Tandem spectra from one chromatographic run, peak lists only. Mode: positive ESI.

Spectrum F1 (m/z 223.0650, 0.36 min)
95.9718 10
96.9852 7
97.9695 100
98.9719 14
99.9771 8
100.9301 10
102.8895 7
109.0622 9
111.9688 9
113.9656 31
115.0531 7
116.9710 8
117.9552 8
118.0385 11
118.9379 12
118.9553 7
121.0635 13
121.1067 10
123.0388 7
125.0965 7
126.9703 11
131.9749 13
133.0733 7
133.0994 8
134.9575 7
143.9913 10
149.0203 10
150.0237 11
151.0223 9
156.8770 7
163.8957 9
171.9817 9
178.9642 12
191.0033 26
191.9948 12
209.0072 19

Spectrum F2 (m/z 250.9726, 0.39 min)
99.9701 5
105.0296 5
105.0680 5
107.0782 4
110.0727 11
113.9640 16
115.0505 4
115.9602 100
117.9580 4
118.0745 4
129.9974 5
131.9726 9
133.9698 36
138.0656 4
148.8981 5
158.1151 5
161.9223 6
165.0324 4
166.9288 5
170.9414 4
188.9177 5
193.0927 4
202.9193 6
210.9055 5
241.0279 5

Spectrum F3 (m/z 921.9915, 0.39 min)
97.0664 85
109.1017 79
147.9761 68
264.0208 89
592.3854 80
600.0770 94
601.3134 91
630.0611 67
654.6414 68
657.3438 77
662.1963 79
662.6266 77
672.7489 82
676.3495 76
677.9666 76
684.4030 80
693.7430 100
704.6428 74
724.7716 76
749.5521 88
789.9574 80

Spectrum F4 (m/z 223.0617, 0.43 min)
95.9721 6
96.9396 5
97.9687 100
100.9340 5
105.0690 4
113.9622 20
116.9732 11
118.9398 6
141.9599 8
191.0005 15
192.0017 5
207.0328 6
209.0142 14

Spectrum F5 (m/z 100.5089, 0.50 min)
95.9493 100
97.9332 92

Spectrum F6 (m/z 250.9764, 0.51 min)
95.0933 4
97.9665 8
107.0843 6
109.1047 4
110.0720 14
111.0847 5
111.9825 7
113.9636 15
114.9631 6
115.9593 100
116.9634 9
117.9619 6
125.9534 5
127.9833 8
130.9405 5
133.9694 46
145.0905 4
147.0818 4
151.9830 6
188.9116 4
192.9934 4
194.9721 5
195.1236 5
198.9281 4
208.9816 7
231.1186 4

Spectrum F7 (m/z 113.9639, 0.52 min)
96.0816 37
97.0670 23
97.9693 38
98.0056 73
98.9938 12
99.0098 37
99.0661 16
100.0015 23
100.9548 23
100.9706 19
102.9379 14
105.0120 42
111.9618 20
112.0427 19
113.9621 100

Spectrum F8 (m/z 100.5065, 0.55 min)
95.9522 100
98.9855 83

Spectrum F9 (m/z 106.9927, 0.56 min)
95.9590 7
96.0082 9
97.9535 15
99.9477 100
100.9450 10

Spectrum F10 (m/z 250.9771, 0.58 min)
109.0981 8
110.0723 28
113.9635 29
115.9604 100
116.9685 16
129.1058 6
132.9711 7
133.9699 32
133.9960 8
134.9720 7
138.9882 7
148.9007 8
156.0745 7
162.9726 6
163.0869 6
166.9208 7
168.9866 6
176.1129 7
187.9685 6
189.9336 7
216.9191 7
236.0932 6

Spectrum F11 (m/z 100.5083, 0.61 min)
95.9519 41
98.9845 100

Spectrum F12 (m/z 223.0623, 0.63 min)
97.9685 100
98.9732 5
113.9622 28
114.9483 5
116.9764 8
118.9428 5
127.9801 10
131.9747 5
190.9986 13
191.9964 5
207.0306 13
209.0126 11
210.0106 6

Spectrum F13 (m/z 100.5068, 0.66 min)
96.0061 55
97.9325 100
98.9365 58
98.9856 57

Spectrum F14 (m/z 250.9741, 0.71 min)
96.0479 4
98.0645 5
102.9507 5
104.1096 5
110.0722 9
112.9713 4
113.9672 17
114.9468 6
115.0628 7
115.9600 100
116.9665 11
119.1136 4
124.0722 4
131.9762 10
132.9659 8
133.9671 27
135.1046 4
141.0652 5
161.0022 4
165.9692 5
166.0078 5
166.0710 4
168.8649 6
180.9283 7
184.8562 6
185.8945 5
191.0059 4
204.8917 6
209.0137 4
210.0116 4
224.9266 10
236.1161 5

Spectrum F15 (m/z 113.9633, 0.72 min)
95.0156 65
95.0526 34
96.0049 80
96.0826 77
96.1044 45
97.9737 59
98.0126 100
98.9996 80
100.9448 76
101.0095 37
101.9477 60
105.0183 77
108.9426 34
112.1113 25
113.9630 76

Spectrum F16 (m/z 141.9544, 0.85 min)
95.0551 6
95.9703 11
96.9593 5
96.9742 4
97.9688 100
98.9376 5
98.9606 5
98.9840 15
100.9303 23
102.0159 6
103.0460 16
103.9569 5
104.0056 4
105.0499 7
107.0201 6
107.0427 4
110.0282 4
113.9632 53
114.9446 5
114.9619 7
115.9786 7
116.9703 10
117.9382 4
117.9828 4
118.9378 20
121.9639 11
122.0162 5
122.9630 8
126.9663 9
127.9619 4
128.9388 28
129.9799 5
131.9655 10
134.9530 6
136.9515 14
137.9559 5

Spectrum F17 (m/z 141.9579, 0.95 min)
97.9688 100
98.9716 16
100.9300 5
102.0167 4
103.0441 4
103.9567 5
104.0108 5
112.9619 5
113.9637 32
116.9750 13
118.9419 11
127.9762 6
128.9368 11
131.9764 6

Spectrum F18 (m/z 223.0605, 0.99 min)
95.9742 10
97.9688 100
100.9310 4
107.0483 5
107.0839 5
113.9628 21
116.9681 15
117.9816 13
118.0423 4
118.9417 12
126.9643 9
127.9790 5
128.9377 10
135.0447 7
135.8708 4
141.9585 8
141.9731 8
146.9701 5
151.0176 4
169.0349 5
170.9093 5
191.0029 21
207.0336 5
209.0165 15
210.0063 5

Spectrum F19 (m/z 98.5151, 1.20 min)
95.0068 29
95.9532 60
96.0092 100
97.0090 23

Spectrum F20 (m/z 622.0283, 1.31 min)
105.0368 3
127.0776 4
257.1996 3
289.8036 3
289.9390 5
301.0317 3
351.7577 3
390.3228 4
393.9751 10
399.7520 4
400.4521 5
402.3519 5
410.6967 3
415.9941 3
416.9588 3
427.8233 3
451.7845 4
454.2319 4
456.7988 3
459.3355 3
461.7714 3
465.8843 4
477.9897 4
478.0189 9
497.1140 3
498.2263 4
499.1537 3
534.2442 3
540.0115 11
540.3176 3
541.0320 4
552.3799 4
558.0363 3
558.7484 3
562.9315 4
622.0264 100

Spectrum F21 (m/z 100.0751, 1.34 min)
95.9530 87
100.0765 100

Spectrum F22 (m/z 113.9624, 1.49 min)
96.0070 28
96.0826 47
97.0640 22
97.0833 19
97.9667 33
98.0083 98
98.9505 31
98.9681 23
99.0007 35
99.9450 22
100.9442 100
101.9367 29
104.9528 28
107.0111 22
108.9672 30
109.9589 13
111.9743 24
112.1138 44
113.9631 67

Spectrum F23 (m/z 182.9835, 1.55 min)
95.9739 8
97.9683 100
98.9741 6
100.9311 6
113.9654 12
114.9668 5
115.9793 5
116.9724 7
118.9418 15
128.9374 14
131.9741 6

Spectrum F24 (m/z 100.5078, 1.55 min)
97.9304 100
97.9519 45
98.9629 51

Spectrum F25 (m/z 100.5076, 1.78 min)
95.9558 100
97.9296 70
98.9599 60

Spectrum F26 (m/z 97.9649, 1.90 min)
96.0083 100

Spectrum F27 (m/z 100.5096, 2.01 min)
96.9560 57
98.9848 100

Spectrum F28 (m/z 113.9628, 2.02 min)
96.0088 36
96.0807 28
97.0053 15
97.0696 13
97.9694 28
98.0066 51
99.0113 15
99.9129 11
100.9490 18
102.9550 17
104.9915 7
105.0144 46
105.9737 8
107.0074 19
108.9623 16
109.9460 12
113.9638 100

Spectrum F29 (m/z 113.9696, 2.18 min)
95.0105 13
95.9615 12
96.0767 32
96.9601 13
97.9665 28
98.0091 100
98.9564 12
100.9957 18
102.9497 16
103.9406 23
104.0161 21
105.0141 16
106.0114 16
107.0124 65
108.0195 13
108.9573 13
109.0230 15
112.1154 29

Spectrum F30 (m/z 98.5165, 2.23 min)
95.9552 100

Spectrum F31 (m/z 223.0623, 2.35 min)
95.0870 5
95.9743 14
97.9690 100
100.9298 10
107.0518 5
112.9625 5
113.9637 37
115.9786 6
116.9709 12
118.9432 11
126.9662 10
127.9760 7
131.9728 6
141.9612 6
190.9996 19
192.0054 4
207.0331 7
209.0100 7

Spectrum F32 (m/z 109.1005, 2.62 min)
95.9530 5
96.0112 4
97.9325 5
97.9539 7
99.9475 100
100.9504 6

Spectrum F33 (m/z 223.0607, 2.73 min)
95.9736 13
97.9696 100
98.9641 6
100.9327 5
107.0484 7
113.9638 21
115.9777 8
116.9744 10
117.9731 5
118.9492 4
126.9669 15
127.9972 4
128.9368 5
131.0870 5
131.9713 6
136.0567 4
141.9566 7
149.0211 8
190.9993 25
192.0123 4
195.2271 4
207.0245 6
209.0122 16

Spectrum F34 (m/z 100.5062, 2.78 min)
95.9518 100
96.0156 86
97.9317 53

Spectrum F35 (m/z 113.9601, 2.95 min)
95.0588 30
96.0070 31
96.0808 59
97.9654 47
98.0082 100
99.1043 18
100.0043 40
100.9532 38
103.9491 25
104.9430 34
106.0123 38
107.0088 76
108.9672 39

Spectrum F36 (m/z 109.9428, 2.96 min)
95.9544 8
96.0098 8
97.9347 4
97.9532 7
99.9479 98
100.9465 12
101.9459 4
104.9636 4
109.9429 100

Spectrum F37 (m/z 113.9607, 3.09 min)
95.0641 14
96.0069 16
96.0788 17
97.0074 14
97.0654 35
97.9698 24
98.0061 100
98.9401 12
99.0038 29
100.0017 14
100.9393 24
100.9551 28
105.0141 50
106.0152 25
107.0111 25
108.9624 14
113.9616 42

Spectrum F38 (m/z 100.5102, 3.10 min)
95.9542 100
97.9299 85
98.9875 70

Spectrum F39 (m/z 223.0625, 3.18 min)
95.9724 8
96.9368 5
97.9683 100
111.9677 10
113.9643 26
115.9782 8
116.9715 17
118.9403 10
124.0361 4
124.8948 6
126.9681 11
127.9748 6
128.9606 4
131.9753 6
141.9576 7
151.0214 6
191.0021 17
207.0277 4
209.0090 12
210.0070 6

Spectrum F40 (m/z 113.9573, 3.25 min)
95.0129 9
96.0088 14
96.0807 24
96.9154 10
97.0859 9
97.9687 19
98.0071 100
98.9536 11
99.0043 30
99.1037 18
99.9559 13
102.9510 13
103.0195 14
105.0161 11
108.9580 19
112.1089 14
112.1287 17

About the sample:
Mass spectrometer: compact
Run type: blank
Method: LC-MS/MS, Bruker compact
Title: 20200304 WT laeA P.solitum extracts
Tags: fungi, laeA
MassIVE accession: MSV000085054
